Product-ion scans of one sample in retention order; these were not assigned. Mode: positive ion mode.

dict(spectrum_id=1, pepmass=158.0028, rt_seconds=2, peaks=[(56.942,100.00),(138.999,56.64),(84.955,46.07),(97.008,40.89),(58.043,30.03),(125.009,25.90),(106.995,14.87),(130.989,13.99),(102.972,10.93),(120.986,10.93),(126.975,10.64),(108.962,9.09),(134.019,8.79),(113.041,7.86)])

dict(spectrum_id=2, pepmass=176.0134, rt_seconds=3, peaks=[(97.008,100.00),(106.995,82.96),(125.009,45.63),(116.981,45.14),(78.989,30.13),(148.027,6.67),(130.015,5.89),(62.984,5.69),(72.975,4.71),(153.006,4.22),(88.978,3.56),(134.995,3.53),(158.012,2.62),(120.030,2.28)])

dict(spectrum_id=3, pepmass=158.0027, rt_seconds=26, peaks=[(56.942,100.00),(139.000,55.08),(84.955,50.39),(97.007,33.18),(125.009,23.83),(130.989,19.58),(58.043,18.21),(106.995,12.35),(97.992,11.10),(120.987,10.42),(116.982,9.79),(126.974,8.84),(108.962,8.48),(134.020,7.62)])

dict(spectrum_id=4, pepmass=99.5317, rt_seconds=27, peaks=[(97.008,100.00),(60.024,84.72),(59.028,15.88),(80.986,9.85),(56.942,9.66),(95.019,7.51),(88.020,7.08),(74.050,2.63)])

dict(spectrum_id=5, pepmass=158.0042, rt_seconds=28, peaks=[(56.942,100.00),(138.999,86.82),(84.955,78.71),(97.008,49.34),(58.043,43.53),(125.010,36.28),(130.989,26.39),(102.972,17.94),(131.981,14.58),(106.995,14.06),(113.041,13.45),(97.992,13.43),(116.981,12.13),(120.987,11.68)])

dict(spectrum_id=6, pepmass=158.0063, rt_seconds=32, peaks=[(56.942,100.00),(84.955,78.32),(138.999,64.21),(58.043,34.30),(125.009,30.32),(97.008,29.79),(106.995,20.23),(130.989,20.10),(120.988,14.55),(116.981,13.82),(134.020,10.74),(102.972,10.39),(113.040,10.17),(131.981,9.65)])

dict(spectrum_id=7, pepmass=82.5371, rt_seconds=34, peaks=[(80.027,100.00),(71.017,40.99),(58.976,8.30),(53.011,2.66)])

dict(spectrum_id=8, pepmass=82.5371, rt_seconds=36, peaks=[(80.027,100.00),(71.017,24.49),(81.027,21.88),(58.976,10.89),(72.016,6.67),(56.942,2.85),(60.975,1.84)])

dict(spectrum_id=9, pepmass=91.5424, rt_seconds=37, peaks=[(80.027,100.00),(71.017,42.36),(56.942,18.09),(89.037,14.72),(81.027,10.98),(82.007,6.28),(58.977,5.39),(76.999,4.09),(72.016,3.57),(62.005,2.57),(69.013,1.99),(78.025,1.71),(90.036,1.57)])

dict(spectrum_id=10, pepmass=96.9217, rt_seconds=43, peaks=[(95.018,100.00),(58.976,9.63),(80.029,7.75),(78.000,6.95),(60.938,4.63),(54.006,4.05)])

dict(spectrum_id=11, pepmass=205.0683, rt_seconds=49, peaks=[(85.024,100.00),(164.929,86.57),(139.000,28.16),(80.941,22.42),(144.109,18.21),(150.020,13.76),(60.060,13.43),(57.010,10.73),(125.009,10.19),(189.001,9.27),(104.011,8.26),(95.011,8.02),(120.987,7.58),(102.972,6.67)])

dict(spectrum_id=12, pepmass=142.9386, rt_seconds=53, peaks=[(88.020,100.00),(97.028,99.95),(56.942,45.41),(79.010,14.99),(120.029,13.59),(84.076,10.49),(118.040,8.83),(58.042,6.32),(111.044,6.07),(102.014,4.38),(100.034,3.10),(74.966,3.05),(95.017,2.89),(122.026,2.87)])

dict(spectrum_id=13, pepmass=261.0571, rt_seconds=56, peaks=[(164.930,100.00),(80.941,79.54),(85.024,73.63),(136.929,69.78),(148.028,61.08),(130.015,52.49),(190.961,46.04),(220.978,39.01),(142.945,34.28),(139.000,31.35),(208.972,31.18),(213.977,29.20),(154.941,26.29),(229.038,23.19)])

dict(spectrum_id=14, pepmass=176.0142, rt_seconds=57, peaks=[(97.008,100.00),(106.995,92.92),(125.009,79.69),(116.981,49.22),(78.989,19.07),(148.027,15.65),(130.015,8.73),(153.006,8.11),(143.021,6.94),(146.038,6.85),(128.026,5.20),(88.978,5.02),(134.994,4.87),(110.012,4.83)])

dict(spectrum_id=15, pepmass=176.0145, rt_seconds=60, peaks=[(106.995,100.00),(97.008,93.75),(125.009,72.22),(116.981,52.69),(78.989,19.92),(148.027,13.65),(153.006,7.86),(130.015,7.14),(146.038,7.03),(143.021,6.38),(88.978,4.76),(134.995,4.47),(72.976,3.97),(110.013,3.75)])

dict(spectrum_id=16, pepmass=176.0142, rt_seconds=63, peaks=[(97.008,100.00),(106.995,93.46),(125.009,66.31),(116.981,49.12),(78.989,21.72),(148.027,12.04),(146.038,7.04),(130.015,6.59),(153.007,6.53),(143.021,5.86),(134.995,5.44),(62.984,4.08),(72.975,3.93),(88.979,3.43)])

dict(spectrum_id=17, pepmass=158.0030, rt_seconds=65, peaks=[(56.942,100.00),(138.999,92.97),(84.954,68.31),(58.043,58.11),(136.009,34.11),(97.008,31.13),(125.009,24.66),(120.986,20.17),(99.981,17.92),(106.995,17.79),(130.989,15.95),(117.996,14.14),(134.020,13.53),(113.023,13.29)])

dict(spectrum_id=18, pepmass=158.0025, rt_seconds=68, peaks=[(56.942,100.00),(138.999,92.82),(84.955,78.76),(58.043,44.60),(97.007,29.25),(136.009,28.56),(106.994,18.01),(102.972,16.17),(120.987,16.10),(125.009,14.81),(97.991,14.33),(130.989,13.23),(134.020,13.23),(99.981,12.42)])

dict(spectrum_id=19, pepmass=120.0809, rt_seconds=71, peaks=[(97.008,100.00),(103.056,78.32),(93.069,12.23),(88.020,11.52),(91.052,10.49),(56.942,10.40),(102.015,8.73),(78.990,8.48),(118.092,5.74),(104.060,5.40),(60.024,5.05),(95.018,4.74),(118.041,4.45),(77.030,4.03)])

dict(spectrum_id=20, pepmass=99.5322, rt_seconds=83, peaks=[(97.007,100.00),(60.024,51.03),(80.966,11.90),(55.029,8.62),(56.942,7.15),(45.994,3.16)])

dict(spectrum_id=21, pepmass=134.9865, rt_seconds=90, peaks=[(80.027,100.00),(56.942,90.19),(71.017,32.98),(89.037,28.81),(94.044,20.64),(83.032,15.75),(92.041,13.84),(81.027,12.76),(90.036,10.34),(97.008,7.31),(116.971,6.69),(74.965,6.67),(118.040,6.30),(103.052,4.22)])

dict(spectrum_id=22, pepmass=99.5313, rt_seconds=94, peaks=[(97.007,100.00),(60.024,40.87),(56.941,21.07),(78.989,6.41),(80.985,4.16)])

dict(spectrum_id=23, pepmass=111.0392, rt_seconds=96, peaks=[(56.942,100.00),(96.009,10.97),(88.020,9.38),(87.000,8.79),(97.028,7.20),(108.961,4.82),(74.965,4.10),(92.985,3.85),(105.016,2.91),(90.947,2.13),(100.923,1.26),(67.038,1.14),(57.009,1.04)])

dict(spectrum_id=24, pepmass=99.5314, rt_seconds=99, peaks=[(97.008,100.00),(60.024,46.48),(59.028,15.97),(56.941,15.82),(60.966,9.11),(78.991,6.95),(80.966,3.52)])

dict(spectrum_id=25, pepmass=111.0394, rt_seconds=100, peaks=[(56.942,100.00),(97.029,16.26),(87.000,9.74),(96.009,8.84),(108.963,6.96),(74.966,6.68),(92.985,3.77),(79.011,2.05),(67.039,1.79),(77.990,1.64),(94.068,1.29),(94.014,1.27),(83.055,1.24),(58.974,1.03)])

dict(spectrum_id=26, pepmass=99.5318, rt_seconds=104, peaks=[(97.008,100.00),(60.024,30.86),(56.941,23.51),(78.990,10.08),(80.967,7.17),(64.910,5.16),(88.020,2.96),(44.986,2.48),(95.019,2.25)])

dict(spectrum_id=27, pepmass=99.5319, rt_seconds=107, peaks=[(97.008,100.00),(60.024,38.48),(56.942,12.34),(80.968,11.74),(78.990,10.63),(44.997,3.53)])

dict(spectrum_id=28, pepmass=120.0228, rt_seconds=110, peaks=[(97.008,100.00),(97.029,14.42),(88.020,9.28),(102.015,8.83),(56.942,6.48),(78.990,4.89),(118.092,3.20),(60.024,2.62),(115.024,2.30),(58.042,2.21),(60.967,1.90),(99.013,1.64),(95.018,1.35),(111.028,1.27)])

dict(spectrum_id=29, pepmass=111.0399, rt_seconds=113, peaks=[(56.942,100.00),(96.009,12.59),(97.028,10.69),(74.965,9.11),(88.020,7.75),(92.985,5.18),(105.018,4.32),(95.019,2.45),(69.031,2.18),(90.946,2.06),(72.926,1.75),(54.992,1.03)])

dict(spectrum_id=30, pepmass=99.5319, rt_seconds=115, peaks=[(97.008,100.00),(60.024,44.97),(56.942,9.22),(78.990,4.49),(80.986,4.21),(62.911,3.74),(46.979,3.23)])

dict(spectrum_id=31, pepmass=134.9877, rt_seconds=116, peaks=[(56.942,100.00),(80.027,82.23),(89.037,26.12),(71.017,22.57),(81.027,11.51),(94.044,11.01),(83.032,9.77),(116.972,9.14),(97.009,6.95),(99.025,4.16),(58.042,4.11),(74.966,4.11),(111.026,3.88),(103.053,3.51)])

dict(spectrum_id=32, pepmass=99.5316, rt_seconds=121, peaks=[(97.007,100.00),(60.024,34.01),(88.020,14.07),(56.941,14.04),(62.911,4.45),(46.030,2.64),(74.966,2.53),(70.052,1.99),(71.036,1.99),(73.016,1.75)])

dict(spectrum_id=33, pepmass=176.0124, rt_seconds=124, peaks=[(97.008,100.00),(106.995,84.62),(125.009,49.07),(116.981,45.36),(78.989,29.03),(148.027,7.71),(62.984,5.73),(130.015,5.40),(72.975,4.21),(153.006,3.85),(88.979,3.65),(158.012,2.96),(134.995,2.70),(143.021,2.68)])

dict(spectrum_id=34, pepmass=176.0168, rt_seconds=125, peaks=[(97.008,100.00),(106.995,82.23),(125.009,48.36),(116.981,44.48),(78.989,29.39),(148.027,7.32),(62.984,6.69),(130.015,5.44),(153.006,4.56),(72.975,4.39),(158.012,2.95),(88.978,2.89),(134.995,2.87),(143.022,2.44)])

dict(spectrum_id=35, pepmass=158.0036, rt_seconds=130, peaks=[(56.942,100.00),(138.999,87.50),(84.955,81.10),(125.009,30.76),(97.007,30.49),(130.989,23.84),(58.043,20.45),(106.995,15.43),(120.986,15.25),(102.972,14.16),(116.982,11.22),(113.040,10.41),(97.969,10.27),(116.006,7.90)])

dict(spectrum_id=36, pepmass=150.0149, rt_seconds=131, peaks=[(97.008,100.00),(122.025,44.36),(99.004,32.40),(78.989,18.26),(96.009,16.16),(88.010,15.28),(56.942,12.78),(104.011,12.60),(87.000,12.55),(125.010,12.43),(132.011,10.75),(80.986,9.46),(120.030,8.70),(113.968,8.25)])

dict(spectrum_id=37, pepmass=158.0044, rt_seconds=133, peaks=[(56.942,100.00),(139.000,72.80),(84.955,72.51),(97.008,32.74),(58.043,32.57),(125.009,27.42),(130.989,20.86),(102.972,16.15),(120.987,15.80),(106.995,14.60),(116.982,13.24),(134.021,8.18),(113.040,7.71),(108.962,6.62)])

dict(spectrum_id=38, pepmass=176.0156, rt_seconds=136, peaks=[(97.008,100.00),(106.995,83.11),(125.009,47.51),(116.981,45.68),(78.989,29.81),(148.027,7.09),(130.015,6.47),(62.984,5.88),(153.007,4.38),(88.978,4.37),(72.975,4.36),(134.995,3.67),(158.012,2.64),(143.021,2.06)])

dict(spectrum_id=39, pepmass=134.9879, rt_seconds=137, peaks=[(56.942,100.00),(80.027,85.99),(89.037,32.15),(71.017,22.58),(81.027,16.50),(94.044,9.90),(116.972,7.40),(83.032,7.06),(74.966,5.50),(97.008,5.01),(72.016,4.20),(103.053,3.84),(118.040,3.84),(99.004,3.46)])

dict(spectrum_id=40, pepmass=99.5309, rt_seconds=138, peaks=[(97.008,100.00),(60.024,19.65),(56.942,13.95),(78.988,7.59),(80.987,5.42)])

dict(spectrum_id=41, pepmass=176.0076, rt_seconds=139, peaks=[(97.008,100.00),(106.995,83.74),(116.981,45.97),(125.009,45.95),(78.989,28.61),(148.027,7.47),(130.015,5.86),(62.984,4.74),(153.006,4.30),(88.978,4.14),(72.975,3.96),(134.995,3.70),(158.012,3.26),(143.021,2.40)])

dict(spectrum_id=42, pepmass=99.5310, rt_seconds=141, peaks=[(97.008,100.00),(56.942,24.19),(60.024,24.19),(80.968,8.00),(88.020,7.84)])

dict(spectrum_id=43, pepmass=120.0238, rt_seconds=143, peaks=[(97.008,100.00),(97.028,13.27),(88.020,11.79),(102.015,11.43),(56.942,7.31),(78.990,7.14),(60.967,2.77),(115.022,2.67),(118.040,2.20),(58.043,1.90),(59.052,1.67),(104.010,1.58),(118.091,1.15)])

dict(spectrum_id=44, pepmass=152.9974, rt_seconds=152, peaks=[(97.008,100.00),(125.009,25.24),(78.989,21.12),(106.995,15.99),(56.942,10.04),(116.981,8.36),(96.010,7.76),(87.001,3.82),(97.029,3.62),(113.968,3.27),(123.021,2.52),(88.978,2.51),(120.030,2.49),(131.982,2.27)])

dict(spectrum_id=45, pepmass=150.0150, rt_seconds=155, peaks=[(97.008,100.00),(122.025,41.87),(99.004,32.42),(78.989,20.35),(96.009,19.75),(88.010,14.83),(87.001,12.62),(56.942,10.72),(125.009,10.72),(104.011,10.30),(80.986,9.50),(132.011,9.38),(120.029,9.10),(88.978,8.74)])

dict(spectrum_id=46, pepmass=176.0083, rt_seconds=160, peaks=[(97.008,100.00),(106.995,80.52),(125.009,47.00),(116.981,41.82),(78.989,29.22),(148.027,6.88),(130.015,5.32),(62.984,5.21),(153.006,4.04),(72.975,3.87),(88.978,3.50),(134.995,3.35),(158.011,2.88),(143.021,1.97)])

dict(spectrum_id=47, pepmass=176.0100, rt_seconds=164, peaks=[(97.008,100.00),(106.995,88.57),(125.009,49.88),(116.981,45.97),(78.989,28.74),(148.027,7.71),(130.015,5.75),(62.984,5.33),(153.007,4.76),(72.975,4.08),(134.994,3.63),(88.978,3.37),(158.012,2.58),(143.022,2.47)])

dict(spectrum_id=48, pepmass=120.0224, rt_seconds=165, peaks=[(97.008,100.00),(97.029,11.97),(102.015,10.59),(88.020,9.38),(56.942,8.89),(78.989,6.37),(118.092,2.81),(60.967,2.26),(115.022,2.19),(59.053,1.59),(60.024,1.51),(99.011,1.29),(71.941,1.09)])

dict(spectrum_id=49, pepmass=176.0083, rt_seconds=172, peaks=[(97.008,100.00),(106.995,83.50),(125.009,47.71),(116.981,42.99),(78.989,28.22),(148.027,7.45),(62.984,5.99),(130.015,5.62),(72.975,4.23),(88.978,4.14),(153.006,3.43),(158.012,3.38),(134.994,3.25),(143.022,2.19)])

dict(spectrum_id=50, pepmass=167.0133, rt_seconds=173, peaks=[(84.955,100.00),(116.971,83.84),(150.023,83.06),(138.999,75.63),(122.025,64.31),(132.011,47.41),(99.004,46.12),(146.037,37.30),(88.010,34.59),(80.939,34.33),(144.969,32.42),(139.991,31.62),(97.008,27.59),(104.011,25.66)])

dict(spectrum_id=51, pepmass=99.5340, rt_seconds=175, peaks=[(97.008,100.00),(60.024,18.23),(56.942,17.02),(97.030,7.68),(80.966,6.56),(88.019,3.22),(97.985,2.86),(62.912,2.82)])

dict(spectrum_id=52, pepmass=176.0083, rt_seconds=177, peaks=[(97.008,100.00),(106.995,86.67),(125.009,48.58),(116.981,46.22),(78.989,28.37),(148.027,8.02),(130.015,6.06),(62.984,5.50),(72.975,5.02),(88.978,4.27),(153.007,4.26),(134.995,3.23),(158.011,3.04),(143.021,2.34)])

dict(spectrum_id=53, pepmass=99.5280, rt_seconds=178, peaks=[(97.007,100.00),(60.024,35.60),(59.028,23.58),(56.942,11.22),(88.019,5.33),(80.967,2.87),(80.994,2.80),(64.910,2.00)])

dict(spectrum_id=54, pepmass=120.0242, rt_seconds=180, peaks=[(97.008,100.00),(97.029,15.76),(88.020,10.58),(102.014,9.36),(56.942,8.56),(78.989,6.90),(84.955,3.00),(59.052,2.06),(115.023,1.87),(60.968,1.65),(95.019,1.43),(118.040,1.34),(104.011,1.16),(58.043,1.06)])

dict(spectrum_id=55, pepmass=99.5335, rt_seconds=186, peaks=[(97.008,100.00),(60.024,19.38),(88.020,11.91),(55.029,10.68),(60.966,2.50),(83.074,2.47),(78.988,2.26),(69.019,1.73)])

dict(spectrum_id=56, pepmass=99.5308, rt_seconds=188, peaks=[(97.007,100.00),(60.024,23.62),(59.028,19.09),(55.030,7.81),(88.019,7.68),(78.990,6.16),(58.007,5.40),(80.985,4.72),(69.020,4.32),(71.037,2.76)])

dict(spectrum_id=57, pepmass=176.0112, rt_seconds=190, peaks=[(97.008,100.00),(106.995,80.27),(125.009,45.87),(116.981,44.29),(78.989,29.49),(148.027,6.79),(62.984,5.86),(130.015,5.52),(153.006,4.57),(72.975,3.82),(88.978,3.67),(134.994,3.59),(158.012,3.07),(120.030,2.65)])

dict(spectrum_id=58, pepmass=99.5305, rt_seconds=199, peaks=[(97.008,100.00),(60.024,52.29),(56.941,16.19),(78.990,6.37),(95.018,4.61),(53.012,4.55),(70.053,3.51)])

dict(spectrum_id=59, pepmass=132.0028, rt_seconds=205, peaks=[(96.009,100.00),(56.942,89.60),(97.028,68.70),(87.000,65.23),(88.020,54.10),(113.968,28.88),(105.017,19.47),(108.961,18.30),(126.976,16.14),(72.926,9.74),(90.946,8.29),(106.017,6.68),(122.970,6.51),(77.991,5.81)])

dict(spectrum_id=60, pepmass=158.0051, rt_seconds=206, peaks=[(56.942,100.00),(84.955,73.24),(138.999,55.81),(97.007,34.18),(125.009,18.52),(58.043,18.37),(130.989,15.04),(106.995,12.20),(102.972,11.21),(97.991,9.73),(120.987,8.96),(134.021,6.39),(116.982,5.84),(108.962,5.35)])

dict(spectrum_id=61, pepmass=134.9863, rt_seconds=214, peaks=[(56.942,100.00),(80.027,57.37),(89.037,24.19),(71.017,15.31),(116.971,11.65),(97.008,8.21),(94.044,7.65),(92.041,6.32),(81.027,4.78),(118.041,4.47),(98.956,4.38),(90.036,3.99),(97.991,3.99),(74.965,3.85)])

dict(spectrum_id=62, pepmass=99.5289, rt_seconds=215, peaks=[(97.007,100.00),(60.024,18.07),(56.941,14.01),(78.989,11.85),(82.982,5.99),(74.965,2.97)])

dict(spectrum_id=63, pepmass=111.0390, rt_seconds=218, peaks=[(56.942,100.00),(96.009,11.79),(88.020,7.95),(97.029,7.46),(105.017,3.15),(92.984,2.85),(108.962,2.84),(72.926,2.30)])

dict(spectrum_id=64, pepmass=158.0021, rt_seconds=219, peaks=[(56.942,100.00),(139.000,91.11),(84.955,70.07),(97.007,47.24),(58.043,24.76),(125.008,21.12),(102.973,20.32),(130.989,18.08),(120.987,16.19),(106.995,14.38),(113.040,11.36),(97.969,10.70),(131.982,8.62),(134.019,7.97)])

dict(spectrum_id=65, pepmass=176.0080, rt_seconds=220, peaks=[(97.008,100.00),(106.995,81.25),(125.009,44.87),(116.981,41.85),(78.989,30.71),(148.027,7.21),(130.015,5.80),(62.984,5.18),(72.975,4.42),(153.006,4.24),(88.978,4.15),(134.995,3.09),(158.012,2.75),(143.021,2.03)])

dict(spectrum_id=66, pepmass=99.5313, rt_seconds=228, peaks=[(97.007,100.00),(60.024,17.81),(56.941,17.24),(59.029,10.74),(80.966,7.04),(55.029,4.63),(79.010,4.49),(69.020,2.77)])

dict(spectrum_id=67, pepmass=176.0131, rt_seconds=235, peaks=[(97.008,100.00),(106.995,88.77),(116.981,48.80),(125.009,48.10),(78.989,30.79),(148.027,7.54),(130.015,6.23),(62.984,5.80),(72.975,4.68),(88.978,4.12),(153.006,4.09),(134.994,3.73),(158.012,3.63),(143.021,2.48)])

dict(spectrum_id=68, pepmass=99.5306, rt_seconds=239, peaks=[(97.008,100.00),(60.024,24.80),(56.941,15.19),(78.989,9.12),(58.043,7.65),(80.987,5.60),(70.000,2.47)])

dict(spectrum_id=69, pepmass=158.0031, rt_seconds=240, peaks=[(56.942,100.00),(138.999,74.32),(84.955,66.02),(97.007,31.37),(125.009,24.93),(106.995,20.87),(120.986,15.26),(130.989,14.48),(116.981,13.01),(97.991,12.90),(102.972,12.19),(113.040,11.38),(134.020,10.37),(74.965,7.84)])

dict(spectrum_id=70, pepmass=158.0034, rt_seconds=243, peaks=[(56.941,100.00),(138.999,48.56),(84.955,46.73),(97.008,31.88),(125.009,28.64),(58.043,20.08),(134.020,14.42),(106.995,13.20),(120.987,10.86),(130.988,9.38),(131.982,9.23),(97.991,9.12),(102.972,8.71),(113.040,8.36)])

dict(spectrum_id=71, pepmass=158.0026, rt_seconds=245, peaks=[(56.942,100.00),(138.999,63.62),(84.955,47.44),(58.043,36.25),(97.008,32.71),(125.009,28.83),(106.994,17.85),(130.989,14.21),(134.020,13.99),(113.040,12.99),(97.992,10.83),(102.973,9.01),(116.981,8.26),(126.050,8.05)])

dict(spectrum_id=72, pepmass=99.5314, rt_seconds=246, peaks=[(97.007,100.00),(60.024,34.55),(56.942,23.36),(59.027,15.39),(80.967,11.24),(53.011,5.74),(69.019,3.40)])

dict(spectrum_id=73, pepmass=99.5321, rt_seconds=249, peaks=[(97.008,100.00),(56.941,22.29),(60.024,17.69),(78.989,5.59),(80.967,5.38),(88.991,2.91),(61.010,2.86)])

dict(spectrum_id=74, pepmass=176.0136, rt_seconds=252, peaks=[(97.008,100.00),(106.995,87.11),(125.009,47.80),(116.981,46.36),(78.989,30.66),(148.027,7.34),(62.984,6.18),(130.015,5.22),(88.978,4.35),(72.975,4.29),(153.006,3.96),(134.994,3.93),(158.012,2.67),(120.030,2.37)])

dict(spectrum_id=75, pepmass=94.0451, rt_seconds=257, peaks=[(56.942,100.00),(53.012,21.62),(77.030,17.21),(80.027,12.92),(78.026,5.44),(67.040,3.58)])

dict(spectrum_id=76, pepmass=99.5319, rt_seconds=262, peaks=[(97.007,100.00),(60.023,71.09),(56.941,47.92),(59.028,32.62),(69.020,12.57),(78.989,10.96),(70.053,8.67)])

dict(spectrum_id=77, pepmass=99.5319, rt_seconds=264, peaks=[(97.007,100.00),(60.024,86.96),(56.942,76.71),(59.028,32.98),(80.966,11.91),(55.029,9.75),(78.987,7.07)])

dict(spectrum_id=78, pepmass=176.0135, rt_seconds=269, peaks=[(97.008,100.00),(106.995,89.50),(125.009,47.73),(116.981,44.65),(78.989,31.03),(148.027,6.67),(62.984,5.90),(130.015,5.61),(72.975,4.59),(153.006,4.05),(134.994,3.81),(88.978,3.71),(158.012,2.87),(120.029,2.03)])

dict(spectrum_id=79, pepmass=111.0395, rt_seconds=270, peaks=[(56.942,100.00),(96.009,26.05),(88.019,17.57),(97.029,8.47),(92.984,4.20),(74.965,4.14),(67.039,2.85),(69.056,2.13),(79.009,1.95),(90.945,1.95),(105.018,1.86),(108.959,1.33),(68.981,1.21)])

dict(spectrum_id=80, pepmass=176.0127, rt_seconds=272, peaks=[(97.008,100.00),(106.995,86.87),(116.981,46.17),(125.009,44.70),(78.989,31.69),(148.027,6.81),(62.984,6.51),(130.015,6.45),(72.975,4.48),(153.006,4.28),(88.978,3.81),(134.994,3.79),(158.012,2.88),(60.967,2.04)])

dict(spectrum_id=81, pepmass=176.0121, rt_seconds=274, peaks=[(97.008,100.00),(106.995,80.76),(125.009,43.68),(116.981,43.02),(78.989,30.59),(148.027,6.64),(62.984,6.33),(130.015,5.41),(153.006,3.92),(72.975,3.71),(88.978,3.52),(134.994,3.06),(158.012,2.73),(143.021,2.28)])

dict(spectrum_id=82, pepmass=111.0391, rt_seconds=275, peaks=[(56.942,100.00),(96.010,23.32),(87.001,17.13),(88.020,15.97),(97.029,9.74),(92.985,7.34),(74.964,4.65),(108.962,4.47),(105.018,3.07),(78.990,2.31),(90.945,2.16),(70.002,1.91),(67.039,1.76),(46.981,1.71)])

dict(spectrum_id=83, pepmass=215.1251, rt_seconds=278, peaks=[(125.009,100.00),(106.995,89.50),(176.023,80.71),(158.012,67.04),(84.955,47.27),(116.981,46.56),(139.000,33.13),(97.008,32.79),(148.027,17.41),(166.038,15.59),(150.024,9.51),(162.016,9.30),(153.007,8.73),(120.987,7.71)])

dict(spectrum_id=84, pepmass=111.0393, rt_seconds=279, peaks=[(56.942,100.00),(96.009,28.52),(87.000,20.10),(97.029,17.99),(92.984,5.58),(74.965,4.89),(90.946,3.19),(108.961,2.55),(68.036,2.10),(77.990,1.74)])

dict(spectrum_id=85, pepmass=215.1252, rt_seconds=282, peaks=[(106.995,100.00),(125.009,90.48),(176.022,77.20),(158.012,73.10),(84.955,60.69),(116.981,53.66),(138.999,31.57),(97.008,28.42),(148.027,21.77),(166.038,16.13),(162.016,12.10),(150.022,11.63),(130.015,10.38),(120.987,8.73)])

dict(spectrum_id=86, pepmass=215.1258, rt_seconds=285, peaks=[(125.009,100.00),(106.995,90.58),(176.022,84.28),(158.012,80.42),(116.981,53.42),(84.955,50.39),(138.999,34.30),(97.008,33.13),(148.027,20.67),(166.038,17.76),(150.023,12.78),(130.015,12.59),(120.987,11.03),(162.016,10.13)])

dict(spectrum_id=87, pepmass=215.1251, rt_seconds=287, peaks=[(106.995,100.00),(125.009,98.83),(158.012,74.22),(176.022,73.29),(116.981,56.79),(84.955,49.46),(97.008,32.69),(139.000,30.35),(148.027,22.01),(166.038,18.80),(150.022,12.73),(120.987,11.79),(130.015,9.55),(132.011,8.87)])

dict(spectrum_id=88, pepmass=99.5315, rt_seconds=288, peaks=[(60.024,100.00),(97.007,65.28),(56.942,56.88),(55.029,7.92),(74.966,4.75),(83.081,4.54),(70.052,4.06)])

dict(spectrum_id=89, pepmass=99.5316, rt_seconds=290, peaks=[(56.942,100.00),(60.024,68.31),(97.007,61.52),(59.028,40.21),(58.007,7.22),(83.081,6.50),(69.020,3.75)])

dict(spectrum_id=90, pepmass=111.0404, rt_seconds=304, peaks=[(56.942,100.00),(97.029,24.50),(96.009,24.22),(88.020,15.15),(108.961,10.14),(105.016,7.29),(68.979,7.20),(54.992,4.22),(77.990,3.56),(93.068,3.23),(74.966,3.06),(106.035,2.94),(94.012,2.24),(95.073,2.15)])

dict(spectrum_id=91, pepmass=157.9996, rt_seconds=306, peaks=[(56.942,100.00),(97.008,53.32),(58.043,37.30),(125.009,35.47),(106.995,26.37),(113.040,13.22),(138.999,13.11),(134.020,11.80),(116.981,9.52),(84.955,9.25),(97.991,8.86),(57.047,8.48),(116.006,8.11),(102.129,7.51)])

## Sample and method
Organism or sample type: Taonia atomaria
Mass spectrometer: LCMS-qTOF
Preparation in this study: Algal surface extracted for 5 s in methanol; analysed by LC-qTOF mass spectrometry.
Study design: Surface metabolites of the brown alga Taonia atomaria were extracted by a brief methanol dip as part of the EMBRC-France EMPREINTES project.
Extract: methanol, 5 s surface dip
Material: algal surface extract
Study: Taonia atomaria EMPREINTES project
Repository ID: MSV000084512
